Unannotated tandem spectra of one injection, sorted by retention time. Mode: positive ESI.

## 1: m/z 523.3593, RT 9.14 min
109.0928[1499] 119.0786[1428] 121.0609[1359] 140.0770[1359] 168.0349[2343] 184.0757[1874] 191.1117[1522] 201.1076[1569] 211.0908[1686] 240.1545[1499] 278.2753[1757] 335.2175[1826] 348.2531[1499] 434.3665[1545] 481.2549[1476] 521.3448[1451] 521.3907[2622] 523.3596[10000]

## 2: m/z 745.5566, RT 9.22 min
124.9945[788] 164.0072[738] 184.0709[10000] 185.0748[695] 265.2530[1096] 382.3024[989] 385.2331[2185] 537.4895[688] 558.5015[767] 577.5231[953] 603.5327[5596] 603.6188[630] 604.5400[3230] 605.5388[1848] 682.4702[881] 683.4855[924] 741.5547[1748] 743.5381[874]

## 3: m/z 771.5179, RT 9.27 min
108.0822[934] 110.0732[947] 133.1057[987] 146.9764[1132] 184.0710[9331] 195.0002[10000] 204.0839[921] 265.2495[1066] 295.3084[934] 341.3108[1118] 565.5506[934] 577.5180[1158] 578.5187[2236] 579.5275[1145] 599.5167[1158] 627.5389[2368] 628.5349[1000] 771.5237[2593]

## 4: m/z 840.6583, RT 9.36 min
109.0950[823] 144.0149[757] 184.0705[10000] 239.2333[855] 261.0841[942] 279.0864[3560] 280.0926[1082] 297.0939[3301] 297.1454[714] 298.0984[942] 305.9784[2576] 336.1432[704] 458.1159[898] 539.3591[779] 642.5870[844] 654.6290[963] 780.5814[855] 840.6556[876]

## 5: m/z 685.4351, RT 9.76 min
87.9692[1775] 124.0805[1985] 177.1389[1671] 233.7350[1697] 239.1329[1671] 242.3035[1619] 260.9264[1619] 264.2281[2167] 288.2518[1697] 369.3427[1749] 377.2544[1724] 413.2520[1671] 496.2533[1749] 560.5258[1697] 608.3804[2219] 682.4225[2769] 683.6122[1697] 685.4319[10000]

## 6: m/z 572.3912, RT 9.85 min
121.0544[996] 202.1169[1938] 202.1605[1171] 205.1278[969] 220.1283[1628] 248.1240[2666] 249.1350[1077] 266.1351[2477] 310.3088[969] 389.3576[956] 400.2446[2328] 401.2494[1320] 460.2715[3042] 476.3890[1050] 512.3735[3418] 513.3737[1185] 531.3782[1171] 572.3892[10000]

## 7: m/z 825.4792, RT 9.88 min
146.9737[844] 184.0711[6196] 184.1036[1035] 264.2662[1427] 282.2824[916] 285.0027[1688] 288.9721[1022] 303.9832[1118] 305.9783[10000] 306.9836[1284] 563.5185[856] 648.6400[844] 757.5419[833] 766.5856[833] 807.4642[1022] 821.5976[1403] 822.5945[1808] 825.4789[1808]

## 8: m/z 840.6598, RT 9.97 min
184.0686[3696] 207.0999[1064] 251.0893[972] 264.2658[1550] 269.0984[660] 279.0843[5649] 280.0857[2009] 297.0939[10000] 298.1003[1138] 306.0549[679] 409.2196[1449] 410.2259[1367] 642.6108[1129] 656.5912[963] 779.6232[724] 836.6581[706] 837.6563[780] 838.6820[679]

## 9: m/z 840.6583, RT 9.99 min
184.0692[2383] 279.0843[4817] 280.0878[974] 297.0958[10000] 298.0998[2413] 321.9628[690] 409.2223[1045] 411.2302[862] 642.6223[791] 651.4829[892] 660.6248[690] 664.4368[832] 666.5002[690] 763.3964[832] 769.5823[690] 836.6476[1420] 837.6505[771] 838.6659[1166]

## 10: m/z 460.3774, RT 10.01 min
105.0633[739] 120.0789[990] 154.0798[990] 164.1421[802] 184.8869[764] 205.1197[789] 222.1141[1015] 236.1914[1003] 263.0924[815] 342.2904[677] 347.1844[764] 359.2625[739] 375.3694[689] 394.3404[702] 418.3298[3284] 419.3333[1780] 420.3385[739] 460.3765[10000]

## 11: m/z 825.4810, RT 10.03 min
104.0996[2930] 111.0703[1976] 146.9908[1721] 166.0860[1605] 174.1228[1698] 184.0708[10000] 189.0867[1860] 207.9921[1605] 264.2706[3884] 299.1019[1721] 303.9827[2140] 304.9888[1652] 305.9781[9883] 542.4985[1652] 632.6263[2372] 707.5521[1860] 766.6064[1628] 825.4854[5161]

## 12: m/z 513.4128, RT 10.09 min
117.0848[1484] 118.0850[1550] 147.1110[1354] 149.0560[1594] 163.1398[1026] 166.0677[1201] 200.1166[1026] 249.1055[1420] 256.2498[1092] 268.2989[1005] 294.2769[1070] 297.1244[1092] 352.3588[1070] 362.4149[1223] 374.1450[1048] 397.3790[1288] 449.2496[1092] 513.4109[10000]

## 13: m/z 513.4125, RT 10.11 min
81.0640[1261] 101.0713[1068] 109.1033[1051] 142.1648[1068] 256.2659[1068] 260.1212[1016] 270.2400[1051] 284.3034[999] 329.3044[963] 335.1779[1138] 368.3542[1243] 410.4003[1086] 413.3777[1261] 468.3537[963] 475.3531[1243] 507.1909[1121] 511.4139[999] 513.4095[10000]

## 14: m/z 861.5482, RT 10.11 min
184.0683[2107] 238.9702[1685] 415.1754[10000] 416.1761[3879] 471.2345[8691] 472.2419[2350] 527.3010[3770] 528.3015[2705] 563.2366[1796] 581.2347[5342] 584.3691[1907] 619.2889[3879] 666.4857[2018] 675.3478[2040] 675.6386[1774] 726.5545[2328] 732.4200[1774] 859.5355[2173]

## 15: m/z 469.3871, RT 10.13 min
127.1062[902] 133.0850[1184] 169.0453[902] 184.8871[808] 191.1755[1034] 243.2953[1260] 285.1324[771] 312.2807[846] 322.3476[865] 329.2148[996] 352.2440[846] 352.3075[1034] 352.3635[771] 406.3278[1034] 417.3730[902] 422.3341[827] 467.3655[789] 469.3855[10000]

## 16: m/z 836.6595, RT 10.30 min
79.0505[1161] 101.0644[1874] 127.1553[1078] 162.0981[1028] 184.0699[2952] 215.0682[1609] 245.9345[1194] 279.0821[4346] 297.0949[4692] 409.2169[2471] 410.2233[1094] 438.7906[1177] 532.2132[1177] 577.5255[1277] 596.4716[1045] 770.6034[1592] 780.5837[1061] 836.6546[10000]

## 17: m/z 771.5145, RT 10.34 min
95.0791[833] 124.9991[947] 147.0028[820] 163.1604[896] 184.0710[3086] 195.0013[10000] 197.0774[883] 310.3023[820] 327.2517[845] 577.5157[3918] 578.5163[2766] 579.5220[1588] 587.5289[794] 599.6559[781] 604.5552[845] 626.5186[1011] 634.5750[986] 771.5145[2715]

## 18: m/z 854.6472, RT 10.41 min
117.0915[1295] 182.0490[1124] 184.0662[1619] 216.9249[1073] 243.9188[1039] 253.0659[2947] 294.1036[1090] 313.1418[1227] 318.2100[1022] 348.1470[1448] 349.1496[2129] 381.2231[1039] 542.5078[1057] 670.6163[1516] 793.4942[1039] 794.4724[1278] 852.6573[1721] 854.6472[10000]

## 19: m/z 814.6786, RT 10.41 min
184.0698[10000] 185.0737[800] 206.1317[707] 207.9933[968] 252.2670[1936] 264.2675[3745] 265.2694[1002] 283.2787[833] 370.3631[732] 604.5993[951] 605.6083[934] 616.6008[2930] 617.6006[1835] 618.6071[1077] 619.6210[682] 634.6168[3088] 759.5633[791] 797.6682[951]

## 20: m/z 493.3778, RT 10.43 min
98.9817[753] 182.0877[705] 182.1482[657] 191.0984[657] 209.1047[1052] 366.1678[896] 405.3290[8760] 406.3293[2964] 407.3296[1505] 430.9685[884] 433.3185[10000] 433.9987[753] 434.3273[3525] 451.3322[6274] 452.3324[3059] 453.3431[669] 454.3251[1123] 493.3731[2366]

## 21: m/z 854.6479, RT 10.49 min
86.0869[1227] 102.0631[1124] 117.0856[1261] 118.0816[1823] 153.0483[1039] 218.9189[1005] 253.0704[2351] 254.0671[1090] 348.1395[988] 349.1469[2062] 384.2035[1090] 407.2053[1057] 421.4313[1073] 666.4836[1158] 742.5292[1005] 794.4948[988] 851.6733[2437] 854.6462[10000]

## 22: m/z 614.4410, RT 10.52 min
106.9628[1255] 121.1028[1471] 123.1172[1294] 124.1162[1196] 133.0987[1333] 139.0793[1255] 205.1596[1392] 221.1394[1726] 273.9720[1353] 295.2264[2019] 355.0739[1333] 390.1912[1353] 415.3124[1471] 502.3134[2588] 503.3418[1216] 554.3179[1157] 558.3784[1157] 614.4362[10000]

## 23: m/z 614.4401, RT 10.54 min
115.0717[1256] 144.9875[1479] 163.1045[1525] 167.1431[1614] 207.9851[1479] 217.1782[1323] 221.0801[1458] 268.0844[1458] 335.2217[1906] 390.1851[1436] 446.2591[1390] 502.3258[1838] 513.1133[1390] 530.3668[1479] 551.3354[1300] 612.4517[1278] 612.6407[1345] 614.4362[10000]

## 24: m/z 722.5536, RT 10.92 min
86.0895[1127] 120.9669[1197] 146.9783[1866] 177.1071[1057] 184.0699[2781] 185.0704[1373] 262.1415[1057] 361.2691[1144] 542.4875[1796] 543.4872[1602] 565.3411[1057] 577.5203[3169] 578.5229[1814] 606.3814[1144] 666.4818[3645] 667.4819[1514] 719.4534[1708] 722.5523[10000]

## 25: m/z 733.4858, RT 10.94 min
86.0906[1401] 136.1107[1528] 176.1273[1528] 179.0626[1274] 181.0480[1444] 184.0687[10000] 207.0615[1975] 207.1040[1592] 227.1360[1401] 233.0702[1444] 237.0873[1698] 251.0958[1401] 253.0687[1656] 261.1516[1316] 271.0837[1677] 297.0946[1295] 394.2491[1316] 733.4865[5522]

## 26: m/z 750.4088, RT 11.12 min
161.0521[1225] 163.0721[1957] 181.0470[4077] 191.0643[1225] 209.0797[2184] 235.0616[1666] 253.0678[10000] 254.0768[1338] 271.0814[3132] 577.5096[1528] 616.5674[1907] 709.3757[9761] 710.3832[4292] 711.3802[4092] 712.3824[2122] 747.5029[2424] 747.5795[1061] 748.4948[1616]

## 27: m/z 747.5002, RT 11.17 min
184.0693[1562] 184.0927[903] 194.9997[753] 223.0922[1400] 249.1400[787] 251.0888[2141] 269.1004[764] 563.7683[798] 576.3686[1331] 603.5287[914] 666.5361[880] 684.4932[729] 687.4708[1609] 709.3770[10000] 710.3866[2698] 711.3890[1146] 744.5402[2095] 747.4990[6758]

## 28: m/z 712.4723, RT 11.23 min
137.0893[2527] 152.1157[3083] 164.0127[1722] 193.1561[5112] 194.1642[2834] 214.1807[2028] 221.1490[5610] 266.9279[1862] 363.1732[10000] 363.2185[3723] 364.1805[4360] 365.1806[1833] 419.2347[5776] 475.2967[8276] 476.3018[3193] 497.2826[5723] 641.6296[1833] 645.5630[1888]

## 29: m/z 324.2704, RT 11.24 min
86.0003[624] 93.0662[801] 99.0082[3357] 100.0161[919] 102.0370[765] 104.0064[530] 105.0613[624] 112.0163[919] 113.0263[648] 126.0346[1307] 126.9650[765] 145.0834[671] 154.0626[565] 155.0692[589] 196.1103[577] 209.2342[554] 292.1331[624] 324.2716[10000]

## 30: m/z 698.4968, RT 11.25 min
119.0813[10000] 120.0898[2238] 133.0597[1946] 135.0761[2394] 169.0995[1454] 173.1458[1454] 184.0697[1768] 193.1567[3354] 205.0998[1655] 208.0569[1387] 221.1542[1454] 227.1930[1410] 337.2742[1410] 555.4791[1410] 630.4625[1611] 682.4617[1857] 695.4692[1611] 695.6301[1544]

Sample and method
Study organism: Homo sapiens
MS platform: maXis
Preparation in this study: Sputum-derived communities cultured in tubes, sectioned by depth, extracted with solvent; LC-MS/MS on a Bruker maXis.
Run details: material: sputum culture section
Study: 3D WinCF Tubes
Keywords: cystic fibrosis
MassIVE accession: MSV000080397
